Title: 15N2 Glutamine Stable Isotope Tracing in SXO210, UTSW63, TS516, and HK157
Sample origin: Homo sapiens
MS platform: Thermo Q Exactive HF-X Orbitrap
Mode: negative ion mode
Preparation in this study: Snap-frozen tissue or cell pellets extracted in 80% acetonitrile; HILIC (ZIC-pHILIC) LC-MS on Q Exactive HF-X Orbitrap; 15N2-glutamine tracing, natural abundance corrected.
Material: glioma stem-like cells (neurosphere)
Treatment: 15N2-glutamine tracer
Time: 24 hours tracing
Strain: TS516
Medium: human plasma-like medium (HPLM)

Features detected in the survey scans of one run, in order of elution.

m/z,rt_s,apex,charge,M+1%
227.944,506,9.1e4,-,-
543.987,506,8.1e4,-,-
487.100,506,7.9e4,-,-
522.005,506,7.6e4,-,-
484.049,506,6.8e4,-,-
276.007,506,6.5e4,-,-
110.940,506,5.4e4,-,-
194.004,506,5.0e4,-,-
205.962,506,4.9e4,-,-
132.002,507,6.4e5,-,-
429.058,507,2.3e5,-,-
291.982,507,8.7e4,-,-
506.031,507,7.2e4,-,-
168.986,507,6.1e4,-,-
208.934,508,5.7e5,-,-
291.083,508,1.5e5,-,-
229.083,508,5.7e4,-,-
164.011,509,7.3e5,2,12
366.986,509,3.0e5,-,-
218.067,509,2.9e5,-,-
194.905,509,2.1e5,-,-
274.104,509,1.7e5,-,-
280.103,509,1.0e5,-,-
333.023,509,5.9e4,-,-
296.086,509,4.5e4,-,-
257.077,509,4.1e4,-,-
428.058,509,4.0e4,-,-
351.012,511,6.6e5,1,9
173.957,511,2.3e5,1,13
336.898,511,1.6e5,1,27
433.015,511,1.3e5,-,-
346.993,511,1.1e5,-,-
204.913,511,7.7e4,-,-
209.934,511,6.7e4,-,-
333.971,511,6.5e4,-,-
155.947,511,6.3e4,-,-
356.898,511,5.5e4,-,-
302.890,511,5.2e4,-,-
302.947,511,5.0e4,-,-
278.928,511,5.0e4,-,-
